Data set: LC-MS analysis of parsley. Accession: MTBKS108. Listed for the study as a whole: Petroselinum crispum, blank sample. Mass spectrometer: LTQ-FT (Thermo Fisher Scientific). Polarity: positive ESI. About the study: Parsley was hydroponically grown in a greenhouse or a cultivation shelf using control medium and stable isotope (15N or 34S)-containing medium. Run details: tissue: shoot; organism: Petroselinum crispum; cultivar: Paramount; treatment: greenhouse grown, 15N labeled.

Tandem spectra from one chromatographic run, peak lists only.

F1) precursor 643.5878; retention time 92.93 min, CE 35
{"mz_array": [626.511, 625.874, 625.212, 612.095, 593.419, 585.862, 569.102, 541.428, 532.350, 529.380, 515.532, 513.009, 511.579, 510.708, 505.199, 495.329, 483.129, 474.463, 469.314, 448.468, 445.409, 441.129, 429.158, 421.410, 397.355, 379.315, 371.196, 325.387, 310.954, 298.129, 269.327, 266.992, 266.206, 240.284, 223.266, 207.801],
 "intensity_array": [25, 60, 100, 30, 16, 41, 49, 16, 30, 15, 28, 18, 17, 31, 18, 17, 16, 17, 26, 16, 34, 15, 17, 35, 30, 36, 23, 21, 16, 19, 58, 22, 29, 25, 19, 31]}

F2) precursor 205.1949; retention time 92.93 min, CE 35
{"mz_array": [187.097, 177.145, 163.097, 149.115, 134.993, 123.113, 121.052, 109.058, 107.076, 95.032, 81.035],
 "intensity_array": [6, 6, 26, 100, 58, 18, 39, 49, 13, 31, 6]}

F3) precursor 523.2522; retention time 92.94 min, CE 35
{"mz_array": [506.290, 505.280, 495.553, 494.428, 491.227, 479.326, 477.218, 476.190, 463.401, 461.683, 459.261, 449.516, 435.380, 427.240, 424.312, 419.246, 411.115, 391.388, 379.146, 377.236, 351.379, 349.262, 337.192, 335.403, 327.046, 325.403, 323.136, 318.974, 265.027, 261.230, 228.956, 209.087, 207.001, 205.235, 184.995, 181.034],
 "intensity_array": [66, 100, 6, 5, 8, 7, 5, 6, 38, 16, 14, 8, 25, 5, 8, 22, 10, 14, 6, 14, 8, 13, 22, 6, 8, 15, 6, 9, 5, 10, 7, 6, 9, 6, 23, 10]}

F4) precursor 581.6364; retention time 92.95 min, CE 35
{"mz_array": [564.257, 563.388, 546.251, 545.174, 540.121, 537.195, 535.193, 523.452, 521.332, 507.543, 506.664, 493.335, 483.658, 479.769, 467.654, 465.438, 461.293, 451.300, 445.436, 435.258, 431.062, 409.425, 407.443, 399.394, 395.238, 391.452, 389.426, 373.247, 323.217, 313.149, 309.307, 295.226, 293.105, 279.266, 251.228, 237.959],
 "intensity_array": [27, 100, 9, 28, 15, 11, 36, 39, 68, 10, 11, 30, 12, 11, 9, 15, 13, 17, 9, 20, 10, 16, 25, 10, 9, 12, 13, 23, 18, 18, 20, 10, 10, 9, 14, 9]}

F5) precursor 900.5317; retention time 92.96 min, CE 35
{"mz_array": [883.253, 882.101, 864.975, 854.819, 842.787, 838.896, 812.205, 798.124, 758.558, 752.071, 736.200, 724.138, 720.498, 670.482, 647.315, 637.498, 626.478, 543.050, 538.412, 536.010, 492.455, 376.087, 375.177, 369.435, 325.718, 308.060, 255.071, 250.941],
 "intensity_array": [28, 46, 22, 24, 26, 100, 28, 60, 12, 11, 44, 56, 53, 38, 18, 47, 18, 18, 16, 35, 26, 15, 18, 15, 35, 19, 27, 51]}

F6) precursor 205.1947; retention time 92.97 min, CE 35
{"mz_array": [177.209, 163.040, 149.087, 135.107, 123.080, 121.080, 108.959, 107.033, 95.041, 81.022],
 "intensity_array": [4, 25, 100, 62, 17, 36, 43, 9, 26, 6]}

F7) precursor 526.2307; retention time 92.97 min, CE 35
{"mz_array": [510.293, 509.398, 508.327, 507.213, 491.164, 490.436, 483.172, 480.245, 478.449, 465.039, 464.222, 437.391, 431.712, 407.278, 399.708, 398.129, 396.889, 391.376, 390.771, 388.114, 385.214, 382.986, 381.215, 376.409, 369.199, 366.384, 365.377, 309.231, 271.254, 268.192, 255.257, 237.760, 204.931, 188.088, 182.997, 165.112],
 "intensity_array": [11, 100, 28, 38, 11, 25, 13, 28, 18, 10, 10, 22, 11, 53, 10, 13, 9, 15, 11, 10, 10, 14, 16, 12, 13, 9, 13, 11, 9, 14, 10, 9, 10, 9, 9, 14]}

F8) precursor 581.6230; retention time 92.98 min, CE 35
{"mz_array": [564.391, 563.407, 562.700, 549.262, 545.321, 535.142, 525.333, 523.530, 521.275, 519.127, 511.305, 507.335, 506.582, 505.330, 493.377, 467.330, 463.274, 452.737, 438.287, 426.401, 423.229, 407.311, 397.283, 393.409, 373.331, 367.243, 364.721, 363.022, 349.165, 341.410, 335.246, 327.291, 293.296, 285.027, 279.162, 263.123],
 "intensity_array": [23, 71, 15, 13, 14, 14, 11, 20, 100, 10, 20, 17, 16, 10, 38, 11, 24, 29, 19, 11, 14, 44, 13, 26, 29, 22, 11, 22, 19, 23, 12, 34, 21, 14, 10, 11]}

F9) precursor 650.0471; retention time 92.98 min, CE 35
{"mz_array": [632.232, 631.340, 617.593, 615.951, 613.783, 604.025, 593.527, 592.200, 589.654, 588.968, 575.465, 562.429, 561.236, 557.219, 533.513, 519.494, 499.684, 495.063, 493.122, 476.317, 459.252, 447.430, 411.162, 405.373, 378.405, 371.690, 351.126, 337.021, 329.248, 323.240, 309.336, 271.038, 269.174, 255.232, 250.094, 221.095],
 "intensity_array": [25, 100, 17, 23, 45, 13, 54, 14, 27, 12, 23, 11, 31, 26, 14, 14, 18, 17, 18, 13, 16, 20, 12, 11, 40, 12, 14, 10, 13, 14, 20, 27, 18, 11, 11, 18]}

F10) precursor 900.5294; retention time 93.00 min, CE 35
{"mz_array": [883.358, 881.670, 847.134, 841.569, 836.335, 826.983, 815.116, 808.399, 768.221, 743.483, 732.742, 728.135, 720.142, 718.147, 716.536, 715.800, 694.658, 694.016, 691.062, 686.383, 683.042, 669.526, 665.407, 650.636, 634.694, 620.491, 602.697, 576.436, 534.207, 464.131, 461.384, 442.260, 422.361, 313.073],
 "intensity_array": [29, 100, 41, 56, 66, 49, 81, 21, 57, 41, 24, 89, 62, 31, 25, 43, 27, 17, 45, 94, 47, 25, 78, 52, 23, 25, 23, 17, 73, 33, 21, 27, 45, 85]}

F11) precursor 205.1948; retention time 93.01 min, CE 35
{"mz_array": [186.989, 163.021, 149.004, 135.119, 123.095, 121.000, 109.042, 106.960, 94.980, 80.981],
 "intensity_array": [4, 27, 100, 58, 21, 38, 48, 11, 32, 7]}

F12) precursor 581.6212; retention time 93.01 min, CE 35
{"mz_array": [564.291, 563.394, 545.729, 535.466, 523.484, 521.171, 519.417, 507.425, 503.316, 493.367, 489.516, 477.050, 465.419, 451.289, 449.087, 447.532, 421.397, 417.252, 409.350, 405.254, 396.139, 393.235, 391.089, 383.696, 379.149, 373.296, 365.177, 363.381, 347.336, 332.764, 327.803, 314.286, 286.915, 199.135, 185.053, 174.966],
 "intensity_array": [18, 100, 21, 9, 25, 48, 11, 15, 16, 16, 10, 8, 10, 13, 24, 14, 12, 19, 20, 13, 8, 27, 19, 11, 10, 32, 10, 14, 9, 13, 9, 12, 12, 10, 11, 11]}

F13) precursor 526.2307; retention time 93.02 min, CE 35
{"mz_array": [509.234, 508.023, 484.323, 480.961, 468.302, 459.403, 452.322, 451.355, 449.194, 448.103, 431.277, 421.458, 412.318, 407.062, 406.423, 391.286, 363.202, 341.194, 340.257, 337.089, 327.266, 309.307, 308.219, 303.379, 283.892, 281.077, 279.330, 271.053, 255.183, 248.822, 239.167, 222.210, 212.939, 191.232, 168.988, 160.950],
 "intensity_array": [61, 100, 8, 8, 6, 7, 7, 12, 10, 25, 9, 27, 12, 23, 8, 47, 15, 7, 19, 5, 10, 9, 14, 11, 12, 24, 11, 25, 17, 9, 15, 13, 5, 31, 11, 5]}

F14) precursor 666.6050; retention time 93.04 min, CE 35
{"mz_array": [649.455, 648.471, 638.111, 635.614, 630.996, 613.124, 606.440, 592.224, 579.434, 578.405, 574.400, 549.359, 546.370, 536.232, 535.466, 533.447, 517.173, 516.567, 509.623, 504.313, 478.407, 466.372, 453.378, 424.487, 408.291, 356.927, 349.117, 348.367, 346.307, 312.252, 311.274, 273.716, 272.081, 241.008, 220.867, 197.234],
 "intensity_array": [62, 100, 17, 17, 5, 7, 12, 5, 7, 8, 21, 7, 9, 9, 7, 11, 6, 6, 14, 25, 7, 12, 6, 8, 8, 7, 7, 10, 11, 9, 13, 7, 8, 26, 5, 9]}

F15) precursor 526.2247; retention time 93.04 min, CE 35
{"mz_array": [509.339, 508.386, 507.266, 506.265, 491.398, 480.231, 470.406, 468.209, 466.367, 465.420, 459.018, 438.298, 437.253, 433.295, 407.944, 395.385, 391.334, 384.183, 383.361, 380.318, 379.110, 366.425, 358.237, 350.175, 341.170, 336.905, 320.972, 320.156, 317.394, 306.363, 270.249, 261.148, 255.120, 239.304, 209.004, 153.033],
 "intensity_array": [71, 100, 22, 12, 12, 47, 11, 35, 8, 9, 13, 15, 12, 19, 9, 11, 67, 9, 10, 13, 34, 21, 28, 15, 26, 11, 20, 16, 27, 16, 9, 8, 23, 10, 21, 13]}

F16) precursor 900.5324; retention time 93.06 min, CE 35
{"mz_array": [884.339, 883.627, 865.441, 860.074, 859.144, 857.418, 844.047, 841.824, 811.693, 805.939, 785.389, 767.825, 721.614, 718.562, 711.237, 707.242, 703.314, 701.355, 667.612, 659.904, 651.307, 649.353, 643.814, 626.429, 621.333, 615.689, 607.358, 601.418, 597.708, 581.499, 553.366, 543.180, 533.457, 397.258, 367.119, 309.281],
 "intensity_array": [36, 100, 19, 70, 21, 61, 26, 46, 43, 21, 60, 66, 34, 33, 39, 24, 43, 29, 31, 93, 28, 24, 58, 36, 29, 44, 28, 26, 26, 36, 22, 25, 27, 57, 87, 41]}

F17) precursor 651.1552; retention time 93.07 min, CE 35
{"mz_array": [565.141, 519.118, 433.049, 271.081],
 "intensity_array": [7, 62, 6, 100]}

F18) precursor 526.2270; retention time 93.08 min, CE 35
{"mz_array": [509.231, 508.431, 507.382, 484.474, 480.532, 479.453, 467.297, 462.150, 459.326, 451.759, 442.339, 441.205, 438.416, 436.333, 427.254, 425.268, 423.386, 411.380, 406.878, 391.247, 380.434, 363.423, 358.128, 346.251, 345.406, 341.224, 327.126, 322.231, 315.349, 302.376, 269.210, 267.275, 238.059, 236.209, 181.009, 171.122],
 "intensity_array": [28, 49, 100, 10, 17, 7, 8, 8, 5, 15, 17, 5, 33, 13, 13, 5, 5, 5, 10, 16, 7, 5, 8, 5, 20, 5, 5, 7, 8, 6, 6, 5, 9, 5, 5, 5]}

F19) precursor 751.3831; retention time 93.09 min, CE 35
{"mz_array": [733.369, 589.395, 571.348],
 "intensity_array": [5, 100, 13]}

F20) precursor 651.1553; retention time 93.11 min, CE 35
{"mz_array": [565.062, 519.065, 433.102, 271.103],
 "intensity_array": [8, 61, 4, 100]}

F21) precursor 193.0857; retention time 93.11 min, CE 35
{"mz_array": [160.976],
 "intensity_array": [100]}

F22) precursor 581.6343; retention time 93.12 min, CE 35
{"mz_array": [564.379, 563.329, 553.518, 546.383, 545.344, 525.042, 523.417, 521.365, 507.248, 503.056, 493.373, 480.476, 479.347, 467.140, 463.332, 447.314, 423.347, 421.097, 417.202, 409.382, 407.372, 377.771, 373.254, 371.242, 365.444, 359.169, 349.299, 333.328, 321.218, 311.282, 287.231, 283.201, 281.081, 265.170, 263.110, 237.170],
 "intensity_array": [12, 100, 6, 5, 6, 5, 9, 14, 9, 7, 13, 5, 6, 8, 5, 5, 7, 9, 6, 5, 6, 5, 7, 5, 8, 10, 5, 5, 17, 8, 9, 7, 5, 12, 5, 5]}

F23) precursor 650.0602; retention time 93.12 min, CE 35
{"mz_array": [632.457, 631.522, 619.431, 594.341, 593.069, 591.546, 589.347, 564.261, 551.607, 549.378, 545.349, 544.204, 533.310, 532.371, 522.343, 518.201, 507.385, 485.319, 481.161, 467.572, 461.369, 459.252, 447.433, 440.000, 436.449, 435.410, 420.652, 409.149, 361.313, 347.061, 336.273, 329.137, 301.319, 261.048, 259.868, 255.266],
 "intensity_array": [21, 100, 7, 13, 41, 8, 11, 13, 11, 14, 9, 7, 9, 9, 7, 7, 14, 8, 10, 13, 8, 8, 13, 7, 16, 18, 7, 8, 9, 20, 7, 10, 7, 9, 8, 12]}

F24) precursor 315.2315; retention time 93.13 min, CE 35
{"mz_array": [297.282, 283.243, 273.173, 269.205, 265.179, 255.246, 175.065, 173.101, 171.042, 151.104, 132.966, 123.058, 118.989],
 "intensity_array": [25, 46, 5, 7, 19, 9, 100, 89, 7, 27, 9, 5, 5]}

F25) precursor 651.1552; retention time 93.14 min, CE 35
{"mz_array": [519.155, 433.175, 271.075],
 "intensity_array": [52, 5, 100]}

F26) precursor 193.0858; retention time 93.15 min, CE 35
{"mz_array": [160.985],
 "intensity_array": [100]}

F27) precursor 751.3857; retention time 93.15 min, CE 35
{"mz_array": [589.290, 571.471],
 "intensity_array": [100, 28]}

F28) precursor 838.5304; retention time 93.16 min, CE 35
{"mz_array": [821.377, 820.776, 810.351, 803.643, 794.551, 792.359, 788.354, 780.748, 778.388, 771.930, 769.370, 765.649, 750.605, 720.357, 710.726, 706.928, 692.614, 688.214, 678.465, 652.458, 647.811, 643.241, 624.323, 585.456, 549.392, 540.387, 537.652, 533.191, 486.755, 464.387, 436.412, 382.210, 350.984, 349.194, 259.312],
 "intensity_array": [58, 100, 37, 27, 43, 49, 61, 30, 51, 30, 38, 20, 14, 25, 40, 24, 60, 27, 25, 40, 34, 22, 20, 79, 69, 22, 77, 58, 11, 87, 42, 20, 14, 35, 37]}

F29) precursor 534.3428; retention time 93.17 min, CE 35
{"mz_array": [519.378, 517.212, 516.293, 498.329, 492.553, 486.351, 475.182, 474.324, 473.078, 460.273, 458.541, 457.259, 447.144, 446.164, 436.247, 416.047, 403.089, 400.288, 382.106, 375.927, 369.274, 367.138, 342.277, 341.252, 325.143, 315.273, 310.717, 295.117, 285.047, 284.296, 281.148, 265.181, 241.016, 225.069, 210.906, 210.204],
 "intensity_array": [8, 45, 100, 14, 11, 7, 10, 29, 11, 7, 20, 18, 22, 25, 17, 7, 8, 7, 7, 13, 7, 9, 16, 20, 14, 16, 16, 14, 8, 27, 8, 18, 7, 7, 8, 15]}

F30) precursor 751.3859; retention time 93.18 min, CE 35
{"mz_array": [589.293, 571.403],
 "intensity_array": [100, 20]}

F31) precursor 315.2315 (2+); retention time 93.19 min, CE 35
{"mz_array": [297.412, 296.732, 283.177, 265.264, 255.177, 175.182, 173.105, 171.146, 151.107, 133.024, 119.059],
 "intensity_array": [9, 22, 36, 9, 4, 94, 100, 10, 33, 9, 5]}

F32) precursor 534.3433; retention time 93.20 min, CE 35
{"mz_array": [519.498, 517.290, 515.956, 506.429, 504.149, 501.734, 498.912, 491.197, 490.307, 487.994, 476.697, 474.550, 472.834, 470.931, 468.746, 467.394, 460.474, 453.081, 450.526, 446.285, 436.296, 419.320, 409.100, 387.317, 386.674, 385.164, 370.280, 342.144, 334.148, 311.149, 305.138, 297.746, 284.347, 267.054, 223.184, 175.225],
 "intensity_array": [9, 41, 100, 10, 6, 14, 15, 9, 6, 20, 28, 6, 12, 9, 9, 6, 10, 10, 23, 16, 10, 16, 6, 6, 6, 10, 14, 9, 11, 9, 10, 8, 18, 6, 7, 7]}

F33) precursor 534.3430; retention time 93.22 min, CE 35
{"mz_array": [518.958, 517.222, 515.860, 507.183, 504.241, 498.822, 488.588, 487.362, 486.711, 478.698, 476.254, 475.408, 474.162, 472.396, 464.363, 458.554, 448.265, 427.727, 419.272, 417.037, 408.707, 402.317, 389.133, 378.413, 375.246, 372.273, 350.011, 334.745, 318.168, 290.927, 278.931, 269.147, 255.212, 249.050, 218.182, 153.034],
 "intensity_array": [53, 100, 72, 27, 29, 60, 22, 9, 17, 9, 10, 19, 22, 26, 8, 11, 10, 20, 8, 8, 29, 14, 13, 17, 8, 28, 9, 18, 10, 14, 20, 15, 9, 13, 13, 13]}

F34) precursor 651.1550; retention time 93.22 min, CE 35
{"mz_array": [634.419, 566.143, 520.178, 519.151, 475.328, 433.962, 272.145, 271.103],
 "intensity_array": [5, 5, 63, 17, 5, 5, 76, 100]}

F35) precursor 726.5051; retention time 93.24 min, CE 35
{"mz_array": [709.140, 708.289, 691.255, 690.497, 679.816, 674.071, 673.242, 663.661, 655.650, 630.986, 608.983, 597.553, 592.443, 583.961, 561.573, 547.307, 539.210, 532.619, 529.436, 511.498, 488.285, 483.441, 457.293, 447.317, 411.400, 402.493, 397.457, 385.456, 352.072, 335.334, 329.304, 309.267, 289.118, 269.039, 266.916, 225.034],
 "intensity_array": [78, 50, 7, 18, 13, 9, 7, 17, 11, 6, 16, 100, 12, 11, 10, 39, 13, 9, 99, 10, 8, 6, 7, 6, 7, 7, 7, 7, 9, 6, 7, 8, 10, 8, 7, 8]}

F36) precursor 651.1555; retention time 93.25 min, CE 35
{"mz_array": [634.358, 633.373, 591.341, 578.466, 566.178, 537.335, 520.165, 519.053, 433.993, 272.069, 271.083],
 "intensity_array": [8, 12, 6, 4, 10, 5, 100, 27, 5, 99, 97]}

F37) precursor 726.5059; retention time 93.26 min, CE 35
{"mz_array": [709.224, 708.310, 698.403, 692.174, 691.451, 687.643, 680.292, 677.194, 673.739, 668.439, 666.690, 659.128, 657.272, 647.565, 635.343, 627.209, 597.558, 595.996, 579.501, 553.205, 529.308, 514.556, 511.151, 483.259, 461.219, 455.264, 433.213, 430.311, 419.263, 379.363, 367.228, 361.173, 343.120, 321.654, 306.159, 221.152],
 "intensity_array": [82, 57, 9, 18, 16, 16, 9, 22, 22, 15, 10, 9, 17, 31, 9, 13, 80, 8, 12, 9, 100, 10, 19, 11, 13, 16, 15, 13, 12, 17, 14, 11, 13, 21, 10, 11]}

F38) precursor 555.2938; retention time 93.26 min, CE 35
{"mz_array": [538.244, 537.090, 522.994, 505.191, 497.349, 495.311, 492.986, 481.385, 466.743, 453.343, 441.430, 431.312, 425.244, 389.205, 385.204, 381.278, 379.283, 372.143, 371.354, 367.871, 367.072, 365.361, 363.305, 353.359, 351.343, 349.278, 331.291, 323.202, 309.265, 295.157, 287.155, 267.197, 237.162],
 "intensity_array": [5, 66, 8, 13, 12, 23, 4, 7, 6, 6, 7, 5, 6, 10, 100, 7, 4, 4, 15, 6, 7, 5, 7, 5, 4, 4, 7, 7, 11, 7, 5, 5, 7]}

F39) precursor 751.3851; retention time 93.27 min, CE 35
{"mz_array": [734.080, 590.333, 589.440, 572.494],
 "intensity_array": [5, 100, 27, 19]}

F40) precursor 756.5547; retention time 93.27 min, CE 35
{"mz_array": [738.396, 722.546, 721.330, 711.434, 710.401, 698.377, 697.675, 696.308, 657.515, 627.400, 595.672, 594.637, 592.394, 585.309, 559.422, 556.450, 552.899, 544.691, 527.419, 520.070, 500.246, 495.174, 480.469, 465.234, 453.538, 436.706, 402.254, 391.033, 381.320, 378.033, 351.039, 335.183, 331.286, 307.118, 267.000, 253.270],
 "intensity_array": [100, 63, 39, 18, 31, 29, 17, 44, 20, 17, 34, 20, 22, 58, 66, 44, 22, 23, 21, 23, 28, 42, 19, 30, 30, 19, 31, 16, 19, 57, 40, 71, 30, 23, 41, 18]}
